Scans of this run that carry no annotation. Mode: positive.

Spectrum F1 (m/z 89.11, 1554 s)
msms = [(70.0661, 180), (72.0454, 234), (72.0818, 999)]

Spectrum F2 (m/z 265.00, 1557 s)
msms = [(223.9776, 569), (241.9882, 999), (256.0039, 354)]

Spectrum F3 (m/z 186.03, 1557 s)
msms = [(83.0866, 42), (88.0224, 335), (104.9931, 196), (163.0187, 999), (181.0293, 959)]

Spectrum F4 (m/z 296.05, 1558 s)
msms = [(88.0765, 139), (184.0197, 634), (200.7678, 44), (223.9774, 58), (240.0819, 219), (241.9886, 58), (246.0593, 40), (250.9884, 999), (269.0357, 846), (296.0481, 60)]

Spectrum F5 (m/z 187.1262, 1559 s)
msms = [(83.0864, 130), (88.0224, 854), (104.9930, 172), (105.0490, 42), (142.0686, 46), (163.0185, 227), (164.0220, 39), (181.0291, 261), (182.0322, 44), (187.1269, 999)]

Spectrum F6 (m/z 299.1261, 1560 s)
msms = [(57.0710, 47), (130.9390, 396), (153.0138, 109), (187.0017, 999), (243.0639, 146)]

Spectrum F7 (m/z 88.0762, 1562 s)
msms = [(70.0662, 228), (72.0454, 70), (72.0818, 214), (88.0766, 999)]

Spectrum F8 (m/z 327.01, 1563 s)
msms = [(98.9850, 999), (174.9928, 526), (251.0009, 184)]

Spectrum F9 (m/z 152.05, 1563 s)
msms = [(58.0662, 110), (59.0502, 9), (59.0740, 137), (88.1068, 10), (89.0607, 25), (152.0478, 999)]

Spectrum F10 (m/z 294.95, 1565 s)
msms = [(88.0763, 20), (128.9536, 21), (157.0500, 23), (184.0199, 134), (203.0912, 22), (223.9766, 16), (240.0826, 75), (241.9883, 22), (250.9886, 395), (269.0357, 196), (294.9525, 999)]

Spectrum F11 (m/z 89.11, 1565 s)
msms = [(70.0662, 206), (72.0454, 244), (72.0818, 999)]

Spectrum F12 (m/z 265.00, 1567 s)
msms = [(223.9776, 410), (241.9882, 999), (256.0039, 332)]

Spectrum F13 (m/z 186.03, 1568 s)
msms = [(83.0865, 40), (88.0225, 267), (104.9931, 143), (163.0187, 999), (181.0293, 849)]

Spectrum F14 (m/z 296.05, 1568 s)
msms = [(88.0769, 120), (184.0199, 490), (223.9779, 138), (240.0825, 261), (241.9882, 55), (250.9887, 999), (269.0356, 632)]

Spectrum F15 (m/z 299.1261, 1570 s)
msms = [(57.0709, 49), (130.9390, 407), (153.0141, 91), (187.0017, 999), (243.0650, 193)]

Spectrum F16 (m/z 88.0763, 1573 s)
msms = [(70.0662, 229), (72.0455, 72), (72.0819, 212), (88.0767, 999)]

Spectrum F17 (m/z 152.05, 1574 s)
msms = [(58.0663, 104), (59.0503, 7), (59.0741, 161), (88.1067, 11), (89.0606, 10), (107.0866, 7), (152.0479, 999)]

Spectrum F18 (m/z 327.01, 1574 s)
msms = [(98.9850, 999), (174.9929, 548), (251.0012, 210)]

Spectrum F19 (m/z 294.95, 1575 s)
msms = [(97.8597, 11), (128.9538, 21), (157.0503, 28), (184.0203, 117), (212.8631, 21), (223.9789, 21), (225.0430, 14), (237.7712, 11), (240.0837, 54), (244.2645, 12), (250.9888, 261), (269.0357, 167), (294.9526, 999)]

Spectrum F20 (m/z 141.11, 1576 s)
msms = [(58.0662, 57), (71.0614, 37), (85.0770, 266), (95.0865, 20), (98.0721, 130), (98.9761, 165), (112.0877, 412), (116.9866, 176), (119.0197, 45), (134.9972, 128), (141.1140, 999)]

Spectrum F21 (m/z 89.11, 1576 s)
msms = [(70.0662, 191), (72.0454, 255), (72.0818, 999)]

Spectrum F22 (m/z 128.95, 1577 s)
msms = [(55.0553, 89), (62.9828, 558), (69.0709, 144), (70.0410, 83), (71.0503, 41), (83.0863, 138), (86.0971, 46), (87.0675, 999), (104.9582, 45)]

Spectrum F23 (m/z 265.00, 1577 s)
msms = [(223.9776, 435), (241.9882, 999), (256.0038, 330)]

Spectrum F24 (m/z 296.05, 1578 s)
msms = [(184.0197, 487), (223.9775, 104), (240.0826, 251), (241.9873, 42), (250.9889, 999), (269.0357, 520)]

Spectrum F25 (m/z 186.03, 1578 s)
msms = [(83.0866, 47), (88.0224, 272), (104.9930, 156), (139.0186, 44), (163.0187, 999), (181.0293, 914)]

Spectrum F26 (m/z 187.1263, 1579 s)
msms = [(83.0864, 124), (88.0224, 819), (104.9931, 179), (128.9539, 36), (142.0689, 47), (163.0187, 250), (181.0292, 245), (182.0325, 39), (187.1268, 999)]

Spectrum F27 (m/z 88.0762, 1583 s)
msms = [(70.0662, 247), (72.0454, 67), (72.0818, 217), (88.0766, 999)]

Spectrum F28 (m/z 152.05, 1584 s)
msms = [(58.0663, 104), (59.0502, 10), (59.0741, 155), (88.1072, 17), (89.0606, 29), (152.0479, 999)]

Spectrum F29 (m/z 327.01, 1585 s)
msms = [(98.9851, 999), (174.9929, 534), (251.0013, 207)]

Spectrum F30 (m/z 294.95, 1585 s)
msms = [(157.0507, 29), (184.0201, 85), (240.0831, 58), (241.9901, 17), (250.9888, 318), (269.0357, 179), (294.9532, 999)]

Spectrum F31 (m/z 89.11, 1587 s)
msms = [(70.0662, 202), (72.0454, 241), (72.0818, 999)]

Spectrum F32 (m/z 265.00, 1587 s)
msms = [(223.9775, 466), (241.9883, 999), (256.0038, 377)]

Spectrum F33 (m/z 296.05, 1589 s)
msms = [(88.0767, 60), (184.0199, 548), (223.9777, 57), (240.0824, 295), (241.9889, 43), (250.9886, 999), (269.0361, 603)]

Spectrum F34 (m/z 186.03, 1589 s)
msms = [(88.0225, 327), (104.9930, 164), (163.0188, 999), (181.0293, 981)]

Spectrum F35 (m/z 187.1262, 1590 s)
msms = [(83.0864, 105), (88.0224, 854), (104.9931, 165), (105.0487, 38), (128.9540, 35), (142.0693, 43), (163.0188, 258), (164.0218, 49), (181.0291, 238), (182.0329, 35), (187.1270, 999)]

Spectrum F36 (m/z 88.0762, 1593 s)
msms = [(70.0662, 235), (72.0454, 74), (72.0818, 222), (88.0766, 999)]

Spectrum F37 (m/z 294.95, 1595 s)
msms = [(184.0204, 103), (223.9764, 16), (240.0824, 60), (241.9889, 20), (250.9886, 368), (269.0353, 211), (294.9526, 999)]

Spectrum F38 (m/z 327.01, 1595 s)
msms = [(98.9849, 999), (174.9927, 527), (251.0007, 228), (327.0085, 44)]

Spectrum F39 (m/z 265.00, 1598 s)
msms = [(223.9776, 462), (241.9882, 999), (256.0039, 313)]

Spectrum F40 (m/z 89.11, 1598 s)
msms = [(70.0662, 182), (72.0454, 249), (72.0818, 999)]

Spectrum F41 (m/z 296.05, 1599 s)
msms = [(88.0768, 65), (184.0198, 503), (223.9786, 111), (240.0822, 210), (241.9881, 114), (250.9885, 999), (269.0358, 580)]

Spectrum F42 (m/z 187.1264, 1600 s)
msms = [(83.0865, 114), (88.0225, 839), (104.9931, 150), (128.9541, 42), (142.0688, 46), (163.0187, 268), (164.0217, 40), (181.0292, 300), (182.0331, 46), (187.1270, 999)]

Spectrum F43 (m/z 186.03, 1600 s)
msms = [(88.0225, 298), (104.9931, 129), (163.0188, 999), (181.0293, 966)]

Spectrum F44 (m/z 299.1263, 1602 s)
msms = [(128.9545, 43), (130.9390, 405), (153.0137, 83), (187.0017, 999), (243.0649, 164)]

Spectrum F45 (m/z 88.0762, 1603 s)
msms = [(70.0662, 228), (72.0454, 70), (72.0818, 232), (88.0766, 999)]

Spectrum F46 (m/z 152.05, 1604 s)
msms = [(58.0662, 115), (59.0502, 7), (59.0741, 151), (89.0605, 20), (152.0478, 999)]

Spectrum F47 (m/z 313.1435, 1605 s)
msms = [(91.0551, 999), (149.0239, 496), (272.9710, 127)]

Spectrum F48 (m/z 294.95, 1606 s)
msms = [(128.9540, 14), (184.0202, 99), (223.9769, 17), (225.0440, 19), (240.0827, 82), (250.9884, 335), (269.0359, 217), (294.9529, 999)]

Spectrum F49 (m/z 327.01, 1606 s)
msms = [(98.9850, 999), (174.9929, 612), (251.0008, 215)]

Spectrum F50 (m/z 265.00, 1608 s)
msms = [(223.9778, 446), (241.9884, 999), (256.0042, 348)]

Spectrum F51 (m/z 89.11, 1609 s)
msms = [(70.0661, 175), (72.0454, 216), (72.0818, 999)]

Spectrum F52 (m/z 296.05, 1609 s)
msms = [(88.0767, 95), (184.0199, 401), (223.9779, 105), (240.0825, 258), (250.9887, 999), (269.0359, 543)]

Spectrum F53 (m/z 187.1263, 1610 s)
msms = [(83.0865, 126), (88.0225, 839), (104.9931, 186), (105.0490, 46), (163.0189, 248), (164.0224, 50), (181.0293, 267), (182.0328, 41), (187.1270, 999)]

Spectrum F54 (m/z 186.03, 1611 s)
msms = [(88.0225, 305), (104.9932, 127), (128.9540, 42), (163.0187, 999), (181.0294, 973)]

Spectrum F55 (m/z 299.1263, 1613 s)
msms = [(130.9390, 356), (153.0138, 96), (187.0018, 999), (243.0645, 174)]

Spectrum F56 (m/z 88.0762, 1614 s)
msms = [(70.0662, 239), (72.0454, 69), (72.0818, 211), (88.0766, 999)]

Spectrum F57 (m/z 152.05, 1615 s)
msms = [(58.0662, 118), (59.0741, 150), (89.0607, 25), (152.0478, 999)]

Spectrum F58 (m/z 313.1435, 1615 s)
msms = [(91.0551, 999), (149.0239, 497), (205.0870, 40), (272.9708, 124)]

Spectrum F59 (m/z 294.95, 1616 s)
msms = [(128.9539, 17), (157.0495, 20), (175.0912, 13), (184.0198, 116), (223.9254, 12), (223.9779, 17), (225.0449, 15), (240.0829, 77), (250.9886, 308), (269.0359, 225), (276.0435, 13), (294.9525, 999)]

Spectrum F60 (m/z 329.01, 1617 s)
msms = [(98.9850, 999), (174.9927, 370), (176.9897, 145), (251.0017, 63), (252.9981, 111)]

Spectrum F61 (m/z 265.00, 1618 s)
msms = [(223.9774, 415), (241.9882, 999), (256.0040, 283)]

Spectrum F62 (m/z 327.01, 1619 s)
msms = [(98.9850, 999), (174.9928, 568), (251.0011, 224)]

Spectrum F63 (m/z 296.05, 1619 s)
msms = [(88.0767, 62), (184.0197, 452), (223.9772, 68), (240.0832, 241), (241.9891, 58), (250.9886, 999), (269.0356, 610)]

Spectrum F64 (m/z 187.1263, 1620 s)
msms = [(83.0864, 100), (88.0225, 928), (104.9930, 183), (142.0690, 49), (163.0187, 282), (164.0217, 50), (181.0292, 303), (182.0324, 69), (187.1270, 999)]

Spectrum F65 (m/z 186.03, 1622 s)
msms = [(88.0225, 302), (104.9932, 140), (163.0188, 999), (181.0294, 951)]

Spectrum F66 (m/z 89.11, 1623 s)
msms = [(70.0662, 171), (72.0454, 270), (72.0818, 999)]

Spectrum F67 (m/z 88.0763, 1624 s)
msms = [(70.0662, 223), (72.0454, 76), (72.0818, 215), (88.0766, 999)]

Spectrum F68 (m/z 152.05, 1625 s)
msms = [(58.0662, 104), (59.0504, 16), (59.0741, 162), (89.0607, 31), (152.0479, 999)]

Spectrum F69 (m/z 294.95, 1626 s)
msms = [(128.9543, 22), (157.0495, 16), (184.0204, 100), (223.9782, 25), (225.0438, 18), (240.0826, 57), (241.9871, 46), (250.9887, 339), (269.0358, 212), (294.9528, 999)]

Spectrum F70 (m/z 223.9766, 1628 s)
msms = [(104.9932, 121), (149.0241, 999), (177.0556, 458)]

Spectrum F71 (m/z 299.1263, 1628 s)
msms = [(57.0710, 47), (130.9390, 398), (153.0138, 84), (187.0019, 999), (243.0649, 138)]

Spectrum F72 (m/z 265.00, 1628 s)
msms = [(223.9776, 434), (241.9883, 999), (256.0040, 327)]

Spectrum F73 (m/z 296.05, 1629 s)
msms = [(88.0765, 56), (184.0199, 418), (223.9781, 151), (240.0822, 221), (241.9887, 118), (250.9885, 999), (269.0356, 659), (272.8387, 41)]

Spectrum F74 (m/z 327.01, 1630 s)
msms = [(98.9850, 999), (174.9928, 555), (251.0008, 232)]

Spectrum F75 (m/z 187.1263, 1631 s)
msms = [(83.0865, 112), (88.0225, 746), (104.9931, 118), (142.0689, 43), (163.0189, 249), (164.0221, 42), (181.0293, 280), (182.0330, 44), (187.1269, 999)]

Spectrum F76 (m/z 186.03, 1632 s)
msms = [(88.0225, 256), (104.9931, 122), (163.0188, 999), (181.0294, 921)]

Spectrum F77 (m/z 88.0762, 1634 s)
msms = [(70.0662, 246), (72.0455, 66), (72.0818, 225), (88.0766, 999)]

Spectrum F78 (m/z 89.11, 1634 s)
msms = [(70.0662, 202), (72.0454, 233), (72.0818, 999)]

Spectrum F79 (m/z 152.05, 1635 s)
msms = [(58.0663, 116), (59.0741, 169), (88.1069, 8), (89.0606, 26), (152.0478, 999)]

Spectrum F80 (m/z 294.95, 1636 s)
msms = [(184.0197, 115), (203.0928, 21), (223.9781, 30), (225.0429, 18), (240.0822, 65), (241.9888, 16), (250.9888, 360), (269.0350, 194), (294.9528, 999)]

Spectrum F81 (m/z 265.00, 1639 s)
msms = [(223.9774, 425), (241.9882, 999), (256.0043, 302)]

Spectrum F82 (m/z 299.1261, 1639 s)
msms = [(57.0711, 47), (130.9390, 405), (153.0140, 89), (187.0018, 999), (243.0647, 187)]

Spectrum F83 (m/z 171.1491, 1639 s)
msms = [(72.0454, 214), (83.0866, 58), (89.0719, 481), (171.1498, 999)]

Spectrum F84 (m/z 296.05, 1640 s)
msms = [(88.0765, 43), (184.0200, 531), (223.9779, 52), (240.0816, 231), (241.9893, 57), (250.9886, 999), (269.0358, 534)]

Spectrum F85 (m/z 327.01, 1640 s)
msms = [(98.9850, 999), (174.9928, 524), (251.0010, 218)]

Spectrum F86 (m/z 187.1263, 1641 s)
msms = [(83.0865, 120), (88.0225, 900), (104.9931, 190), (142.0692, 45), (163.0188, 294), (164.0226, 42), (181.0293, 280), (182.0327, 51), (187.1270, 999)]

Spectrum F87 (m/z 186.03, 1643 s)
msms = [(88.0225, 294), (104.9931, 103), (163.0188, 985), (181.0294, 999)]

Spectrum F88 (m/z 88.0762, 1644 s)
msms = [(70.0662, 236), (72.0454, 69), (72.0818, 212), (88.0766, 999)]

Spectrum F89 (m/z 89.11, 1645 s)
msms = [(70.0662, 185), (72.0455, 243), (72.0818, 999)]

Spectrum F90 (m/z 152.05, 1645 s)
msms = [(58.0662, 116), (59.0503, 8), (59.0741, 147), (88.1069, 6), (89.0606, 11), (152.0478, 999)]

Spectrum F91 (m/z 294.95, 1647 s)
msms = [(128.9551, 15), (157.0502, 18), (184.0201, 75), (223.9784, 20), (225.0432, 18), (240.0831, 17), (241.9886, 22), (250.9885, 369), (269.0353, 233), (294.9526, 999)]

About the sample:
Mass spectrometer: Q Exactive
Preparation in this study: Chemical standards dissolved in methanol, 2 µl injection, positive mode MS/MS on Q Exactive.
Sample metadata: method: positive mode MS/MS, Q Exactive, 2 µl injection; extract: methanol; material: chemical standards of root exudate compounds; run type: standard
Title: Library of exudate compounds
